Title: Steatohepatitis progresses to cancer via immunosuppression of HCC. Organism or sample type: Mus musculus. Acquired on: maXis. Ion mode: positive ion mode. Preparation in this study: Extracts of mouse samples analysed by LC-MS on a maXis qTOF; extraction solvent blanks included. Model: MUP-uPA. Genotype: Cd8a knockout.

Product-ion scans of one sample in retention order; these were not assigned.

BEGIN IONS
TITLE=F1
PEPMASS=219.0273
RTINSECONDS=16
82.946 38
98.919 36
104.105 38
149.992 74
150.016 220
150.997 38
159.058 93
168.070 50
177.059 65
183.013 50
191.039 69
201.021 50
219.028 999
END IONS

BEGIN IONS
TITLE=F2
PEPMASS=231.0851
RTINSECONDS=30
100.074 245
113.964 97
132.105 404
133.104 187
144.101 120
160.976 152
172.030 93
173.048 109
180.012 82
180.063 89
186.080 93
188.984 82
190.970 105
208.974 82
213.075 101
216.156 105
219.026 93
231.088 999
END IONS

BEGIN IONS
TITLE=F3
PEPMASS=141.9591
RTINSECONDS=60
84.958 63
90.944 95
97.944 83
97.968 999
97.990 67
105.933 103
113.962 154
116.973 162
123.008 158
123.082 103
124.017 111
130.974 87
131.977 237
141.958 229
END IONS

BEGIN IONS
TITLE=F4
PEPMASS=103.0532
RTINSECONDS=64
84.956 145
103.053 999
END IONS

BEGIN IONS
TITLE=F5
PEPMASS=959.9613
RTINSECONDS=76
210.050 168
270.956 183
272.946 120
304.973 154
311.135 125
425.973 154
430.861 130
447.429 120
525.245 125
578.337 149
627.943 135
634.546 144
670.421 120
811.682 120
845.813 173
957.746 125
957.992 192
959.967 999
END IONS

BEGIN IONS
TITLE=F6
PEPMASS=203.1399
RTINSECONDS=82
86.094 332
98.973 85
111.983 108
112.026 95
132.102 237
132.957 41
140.004 68
140.961 88
157.129 105
158.012 68
162.996 51
166.963 61
168.983 47
173.979 156
176.019 58
184.979 88
193.002 51
203.142 999
END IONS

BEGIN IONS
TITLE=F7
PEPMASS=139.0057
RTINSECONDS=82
78.966 140
84.960 68
95.050 85
98.972 293
116.981 106
120.990 94
121.006 98
126.974 94
134.997 255
139.007 999
END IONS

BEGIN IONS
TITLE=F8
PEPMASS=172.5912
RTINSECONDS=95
84.959 217
87.032 252
87.075 261
112.086 660
130.993 374
131.069 243
134.042 295
141.970 356
142.039 261
143.074 999
143.998 461
144.076 252
149.007 452
149.099 243
152.193 443
160.040 339
160.078 269
170.048 443
END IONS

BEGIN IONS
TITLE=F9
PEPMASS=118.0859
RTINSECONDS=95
98.970 102
118.086 999
END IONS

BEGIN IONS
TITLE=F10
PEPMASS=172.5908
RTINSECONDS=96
84.950 303
101.007 344
116.069 295
125.988 270
128.039 360
130.092 426
130.994 311
132.964 262
143.078 426
143.999 221
154.045 221
155.002 262
157.113 237
162.010 270
167.013 328
170.059 999
170.090 295
171.002 262
END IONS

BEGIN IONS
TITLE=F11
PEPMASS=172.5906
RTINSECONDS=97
78.050 320
86.067 307
87.080 333
102.998 282
114.024 500
121.011 359
127.029 307
128.952 282
130.995 282
134.042 538
142.052 359
143.075 538
144.080 999
145.084 359
149.003 422
150.014 320
158.013 307
159.098 397
END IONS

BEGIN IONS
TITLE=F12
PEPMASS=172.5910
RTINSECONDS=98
84.956 628
102.971 352
121.008 219
125.100 238
126.058 209
128.039 228
139.018 133
143.077 209
144.078 999
149.002 504
150.014 533
150.967 190
153.980 266
154.940 219
155.050 371
167.018 209
170.071 333
171.077 276
END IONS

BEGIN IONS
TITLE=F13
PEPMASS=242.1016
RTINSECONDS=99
84.080 125
99.046 121
124.966 108
127.050 723
134.998 129
142.019 108
180.103 181
183.118 138
191.100 129
198.955 103
200.971 181
204.018 138
209.144 125
215.104 108
215.124 116
223.047 116
232.151 129
242.099 999
END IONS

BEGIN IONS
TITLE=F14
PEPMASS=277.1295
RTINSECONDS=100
85.040 350
86.094 467
136.079 778
153.072 350
165.072 389
194.933 467
205.120 350
220.113 428
226.126 402
226.788 415
234.117 506
247.154 506
251.121 350
254.091 506
258.073 389
260.148 999
267.137 480
269.106 363
END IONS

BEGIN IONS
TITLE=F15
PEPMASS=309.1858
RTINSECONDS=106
86.095 999
112.089 152
116.068 217
142.122 125
150.059 137
155.129 122
173.134 115
175.117 192
187.149 287
199.138 125
201.126 130
213.122 120
215.146 159
216.143 174
290.094 142
300.180 130
300.696 150
309.185 341
END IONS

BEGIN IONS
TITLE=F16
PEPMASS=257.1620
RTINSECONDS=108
86.096 922
116.069 119
133.028 107
133.083 109
160.111 126
175.117 298
178.998 119
183.115 216
197.135 119
198.114 694
199.125 121
231.108 129
233.037 126
240.132 121
242.150 188
248.159 198
251.042 134
257.163 999
END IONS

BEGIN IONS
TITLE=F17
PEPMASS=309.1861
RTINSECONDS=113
86.095 999
142.124 43
173.129 165
175.120 246
187.146 193
201.126 81
215.139 141
227.101 43
269.127 49
287.135 82
300.180 107
300.684 42
304.163 112
309.187 650
END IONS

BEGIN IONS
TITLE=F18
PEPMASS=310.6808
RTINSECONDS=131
86.095 232
120.080 999
121.083 62
130.086 52
131.083 80
147.116 48
148.077 57
173.130 48
175.119 56
192.064 110
205.096 177
221.132 51
232.138 138
265.257 75
302.209 56
309.145 162
309.175 69
310.680 174
END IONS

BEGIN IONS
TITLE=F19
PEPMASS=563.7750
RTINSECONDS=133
130.088 297
136.076 873
203.105 327
213.125 228
217.117 232
230.111 286
232.128 269
461.243 457
505.238 334
505.731 259
532.296 225
546.753 355
547.257 205
554.762 205
555.255 368
555.763 262
560.307 208
563.770 999
END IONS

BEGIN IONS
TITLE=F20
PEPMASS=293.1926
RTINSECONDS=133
86.094 108
116.067 180
120.083 97
123.117 117
129.102 122
136.075 264
145.051 200
159.075 139
168.079 97
181.085 100
182.045 97
193.139 447
202.107 200
240.136 117
261.069 139
275.147 122
285.149 139
293.193 999
END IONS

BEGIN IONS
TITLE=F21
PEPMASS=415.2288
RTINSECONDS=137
120.078 97
130.093 72
153.107 62
170.082 65
189.095 67
194.097 85
194.148 82
197.098 75
210.121 67
256.147 85
298.180 147
300.175 97
329.058 82
343.189 77
345.204 84
406.701 67
413.269 129
415.228 999
END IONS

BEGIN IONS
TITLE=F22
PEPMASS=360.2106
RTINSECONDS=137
84.079 62
86.094 194
116.071 74
120.080 364
158.093 160
205.101 130
215.111 115
217.158 83
221.129 999
222.133 160
232.139 84
242.152 162
243.135 77
247.144 78
249.121 230
310.680 92
352.201 111
360.216 90
END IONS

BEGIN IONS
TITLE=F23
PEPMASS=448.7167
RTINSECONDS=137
86.097 230
116.073 432
120.080 441
147.111 292
159.093 729
160.095 252
170.058 315
200.141 765
221.104 270
228.135 688
294.188 270
318.666 216
382.222 230
421.437 239
440.207 810
440.688 239
446.257 468
448.722 999
END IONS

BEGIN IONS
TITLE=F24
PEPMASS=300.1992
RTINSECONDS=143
86.096 130
126.130 103
132.081 147
138.092 98
143.096 132
146.068 100
159.066 125
159.096 132
193.140 257
194.139 218
202.108 242
209.091 103
216.129 166
250.158 206
253.096 149
279.008 113
285.129 174
300.199 999
END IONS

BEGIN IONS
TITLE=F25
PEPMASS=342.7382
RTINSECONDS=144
86.095 853
98.096 118
116.069 280
117.101 178
125.074 153
141.066 153
143.090 162
198.066 105
199.183 277
204.037 127
227.174 350
244.167 999
254.163 115
286.200 111
300.207 121
301.186 143
341.170 204
342.739 535
END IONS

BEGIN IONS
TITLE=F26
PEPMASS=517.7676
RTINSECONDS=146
86.095 285
110.076 124
116.069 112
136.081 124
158.071 105
175.139 133
216.124 117
223.015 112
226.120 193
230.113 999
231.119 126
286.174 133
380.115 136
473.286 105
474.255 119
498.490 102
514.271 119
516.223 152
END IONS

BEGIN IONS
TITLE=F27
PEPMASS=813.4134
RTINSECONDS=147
120.081 83
246.126 63
247.114 75
248.110 66
264.139 225
265.126 61
275.109 81
276.130 101
292.130 76
404.135 106
421.173 145
488.710 70
502.237 96
520.237 92
522.292 63
795.431 67
796.398 100
813.411 999
END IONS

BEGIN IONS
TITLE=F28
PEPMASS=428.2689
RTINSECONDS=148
86.095 506
136.074 213
173.125 207
174.129 188
187.142 207
201.120 173
211.146 207
213.165 268
214.133 216
215.140 999
217.123 194
229.151 200
244.167 385
270.184 182
321.204 287
426.184 308
426.289 191
426.741 176
END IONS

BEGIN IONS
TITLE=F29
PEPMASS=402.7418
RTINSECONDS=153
86.096 400
111.065 146
136.075 296
143.086 258
187.093 142
215.139 165
221.050 173
229.159 211
245.129 158
261.129 207
288.138 246
295.058 158
306.115 146
355.677 146
391.674 158
400.838 204
401.201 277
402.742 999
END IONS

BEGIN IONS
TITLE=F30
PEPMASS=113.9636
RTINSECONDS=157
90.945 168
97.973 111
113.964 999
END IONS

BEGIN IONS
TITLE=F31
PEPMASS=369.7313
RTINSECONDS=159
86.095 210
110.072 249
116.069 193
118.085 292
161.138 97
173.129 212
176.123 97
198.092 106
201.127 123
231.183 104
235.105 166
252.158 101
296.138 492
308.164 97
350.092 145
367.211 116
368.176 111
369.730 999
END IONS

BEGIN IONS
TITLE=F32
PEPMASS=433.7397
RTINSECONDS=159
86.095 341
116.073 306
120.080 299
173.129 313
187.104 427
215.117 174
245.183 195
258.132 174
299.129 181
300.171 171
302.172 185
318.183 235
319.179 277
340.686 267
384.204 185
424.740 416
431.229 195
433.739 999
END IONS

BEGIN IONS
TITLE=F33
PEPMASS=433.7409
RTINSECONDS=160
86.096 449
116.070 293
159.093 189
159.115 245
160.095 245
169.094 201
173.129 389
221.127 201
263.156 189
316.166 313
319.168 245
387.200 185
424.747 180
431.236 309
431.279 237
431.673 185
432.222 221
433.740 999
END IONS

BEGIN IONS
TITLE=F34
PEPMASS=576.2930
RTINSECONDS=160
86.096 93
120.081 167
136.075 74
144.938 65
173.130 128
177.065 73
233.162 73
276.140 67
282.179 137
300.193 65
426.272 66
447.232 109
448.252 74
527.001 80
573.296 102
574.237 100
574.281 80
576.295 999
END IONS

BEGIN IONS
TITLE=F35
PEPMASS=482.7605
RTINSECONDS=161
86.095 849
89.117 319
101.075 367
187.146 876
188.143 435
215.098 346
215.141 958
246.180 319
328.215 516
375.701 374
425.213 652
447.233 333
455.738 999
472.232 340
473.749 544
480.232 333
480.286 394
482.765 510
END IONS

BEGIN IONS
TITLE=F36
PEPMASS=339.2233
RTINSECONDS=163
86.095 999
116.070 177
120.087 186
129.081 151
134.095 484
175.119 342
187.000 199
199.178 225
211.151 363
229.160 674
285.123 160
321.148 169
323.676 225
326.165 212
332.166 173
337.147 973
337.661 346
339.228 601
END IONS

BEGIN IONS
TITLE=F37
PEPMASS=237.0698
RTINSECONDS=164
85.100 82
105.000 100
106.066 82
116.051 134
117.064 85
133.077 460
134.081 165
145.107 55
185.129 82
191.068 79
195.118 91
212.980 49
215.083 76
219.134 61
220.207 40
227.085 91
230.132 76
237.067 999
END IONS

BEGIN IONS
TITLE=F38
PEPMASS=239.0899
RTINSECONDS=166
86.094 85
107.088 69
117.072 85
132.061 85
143.081 66
156.012 95
156.055 66
163.076 74
181.016 80
192.001 109
214.053 61
220.052 69
221.152 95
225.169 95
226.084 77
229.076 64
235.091 209
239.089 999
END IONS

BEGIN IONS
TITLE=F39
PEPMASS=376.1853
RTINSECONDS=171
116.072 173
117.077 103
118.088 123
120.081 163
129.105 143
133.030 178
136.074 110
138.049 135
152.063 133
228.090 113
228.178 150
247.145 240
265.159 103
279.140 148
329.050 110
352.184 135
372.844 255
376.186 999
END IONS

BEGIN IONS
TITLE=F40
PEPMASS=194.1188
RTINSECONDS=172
98.974 74
109.064 111
134.976 70
135.046 64
150.064 87
150.937 80
153.020 80
154.965 44
159.005 64
159.063 60
163.049 137
171.987 77
192.135 134
194.120 999
END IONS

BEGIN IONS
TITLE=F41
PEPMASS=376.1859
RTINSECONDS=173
84.043 125
116.074 167
120.083 394
147.096 131
159.095 110
184.116 194
185.129 143
190.118 119
202.110 176
203.119 158
207.134 128
247.145 328
250.156 224
310.685 358
339.189 152
374.140 179
374.211 597
376.186 999
END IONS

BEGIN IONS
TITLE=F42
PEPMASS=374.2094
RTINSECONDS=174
84.046 291
116.069 155
120.079 389
133.036 155
146.095 179
157.135 190
187.118 155
198.085 194
203.120 190
206.153 202
233.127 167
247.146 338
261.125 225
325.957 179
355.713 171
364.181 241
372.235 272
374.207 999
END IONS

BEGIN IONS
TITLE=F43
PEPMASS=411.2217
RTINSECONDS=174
86.095 399
110.072 156
120.080 999
129.103 137
136.076 151
170.058 132
173.129 169
175.074 124
180.033 127
213.131 159
226.122 301
233.165 130
244.128 254
261.159 314
287.176 137
300.176 188
375.208 148
411.221 542
END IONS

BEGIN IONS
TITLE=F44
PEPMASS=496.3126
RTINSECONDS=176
86.094 181
116.070 133
120.080 255
127.089 198
141.068 138
155.082 941
177.103 223
240.172 264
241.181 162
268.170 724
295.165 140
335.174 190
353.255 288
363.171 273
381.251 999
382.255 169
494.262 676
496.312 670
END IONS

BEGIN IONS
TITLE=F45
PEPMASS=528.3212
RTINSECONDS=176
84.044 88
86.093 134
136.079 139
138.070 117
167.094 100
183.092 83
187.108 83
199.176 113
227.174 83
262.136 90
386.163 105
411.255 85
415.239 88
522.031 95
526.256 120
526.291 97
526.322 252
528.316 999
END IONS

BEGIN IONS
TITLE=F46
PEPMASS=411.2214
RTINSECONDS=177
86.094 304
120.080 999
129.099 156
130.107 134
143.122 138
159.093 275
185.126 156
203.069 148
229.154 214
233.166 662
261.159 217
337.686 138
339.222 282
356.216 138
358.179 141
362.061 141
409.237 145
411.222 869
END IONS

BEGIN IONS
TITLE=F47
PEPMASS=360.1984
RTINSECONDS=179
86.095 526
104.052 106
116.070 207
120.080 89
145.055 93
175.034 93
199.171 125
201.107 317
221.104 91
227.168 86
229.158 999
230.162 121
233.195 96
243.138 111
243.195 103
244.103 101
342.174 116
358.176 148
END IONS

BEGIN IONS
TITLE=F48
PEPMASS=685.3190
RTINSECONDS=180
136.075 391
164.081 201
178.089 173
202.088 282
222.031 181
247.109 318
264.138 314
292.130 181
381.250 214
404.147 242
421.181 294
422.177 222
490.235 169
580.884 205
667.302 242
668.315 193
682.341 246
685.320 999
END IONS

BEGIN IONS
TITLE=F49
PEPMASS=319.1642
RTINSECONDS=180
102.090 141
105.889 176
121.065 146
124.082 196
141.957 166
176.070 186
195.071 141
222.114 176
232.839 171
250.935 161
257.110 156
271.208 151
299.197 151
302.162 156
303.097 201
312.108 181
317.213 141
319.163 999
END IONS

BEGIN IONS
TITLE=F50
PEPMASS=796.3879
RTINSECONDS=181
99.876 35
130.089 36
136.076 37
147.112 66
247.110 134
248.108 32
262.153 53
275.106 70
276.101 31
294.181 158
393.256 44
404.142 202
405.147 32
475.224 55
493.670 29
503.205 51
504.230 33
796.387 999
END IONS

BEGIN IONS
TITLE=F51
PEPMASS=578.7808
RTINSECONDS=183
120.079 281
136.076 397
199.108 121
217.120 999
218.120 249
283.145 228
286.103 112
311.142 196
331.165 197
380.157 111
398.846 99
430.234 155
569.775 223
570.279 325
570.771 121
572.279 102
576.295 189
578.784 425
END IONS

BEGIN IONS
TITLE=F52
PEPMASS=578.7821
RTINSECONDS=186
120.078 278
136.076 500
175.113 145
217.120 999
237.128 180
286.108 148
297.114 151
304.126 171
311.130 160
327.210 163
331.163 174
501.562 189
561.760 145
569.772 287
570.266 216
571.269 160
576.830 160
578.775 254
END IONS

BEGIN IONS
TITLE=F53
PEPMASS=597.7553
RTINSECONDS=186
86.095 170
120.083 233
136.077 216
159.092 200
214.116 153
226.082 120
229.114 133
253.096 123
279.134 150
374.148 130
500.896 123
501.234 196
503.141 123
506.223 153
530.117 127
537.224 146
582.299 186
597.751 999
END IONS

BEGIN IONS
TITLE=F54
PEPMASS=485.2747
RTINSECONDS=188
86.095 137
129.103 58
147.112 49
155.082 50
199.181 445
200.183 74
227.176 340
256.148 81
284.145 57
371.156 46
372.192 999
372.692 275
373.199 98
460.236 58
483.275 40
485.280 274
END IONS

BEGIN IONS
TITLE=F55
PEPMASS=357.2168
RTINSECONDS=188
86.094 121
115.038 143
116.070 999
143.097 174
145.051 74
159.066 88
199.180 131
202.107 188
215.265 111
216.126 195
227.116 74
228.125 78
241.148 84
241.173 86
245.151 94
250.155 495
259.777 84
357.212 821
END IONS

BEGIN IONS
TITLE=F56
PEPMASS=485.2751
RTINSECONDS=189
86.095 132
116.070 58
159.090 44
199.180 168
200.186 69
227.102 47
227.177 271
254.145 41
256.149 75
274.122 42
285.146 41
372.191 999
372.695 326
373.206 90
428.736 41
460.236 45
483.222 53
485.272 159
END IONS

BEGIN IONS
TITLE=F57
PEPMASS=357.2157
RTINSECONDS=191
81.069 130
116.070 967
143.095 429
145.049 135
156.104 146
184.044 111
202.112 286
213.161 270
216.124 427
219.149 135
227.104 151
241.150 157
249.113 108
250.157 999
279.041 103
331.810 111
355.215 170
357.217 999
END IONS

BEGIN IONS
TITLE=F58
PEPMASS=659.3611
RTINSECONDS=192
86.095 167
131.117 161
171.117 55
208.092 58
214.158 109
225.126 132
229.150 96
242.152 331
243.151 88
284.123 53
364.225 62
435.185 63
442.281 74
443.253 103
444.264 54
499.291 70
641.847 62
659.365 999
END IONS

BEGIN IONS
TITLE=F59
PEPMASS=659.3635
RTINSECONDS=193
86.096 99
120.079 34
131.118 53
161.100 37
196.144 40
214.152 50
225.120 66
229.154 92
242.152 270
296.146 36
378.197 38
442.275 43
443.287 35
656.329 46
656.390 58
656.844 35
657.367 48
659.362 999
END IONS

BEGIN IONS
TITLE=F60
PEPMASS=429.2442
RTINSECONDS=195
86.095 423
116.075 166
120.081 435
135.073 113
136.076 274
147.114 238
173.130 999
174.133 179
180.104 205
201.123 707
242.078 123
251.109 154
318.171 146
365.726 138
380.167 115
427.169 118
427.209 118
429.241 405
END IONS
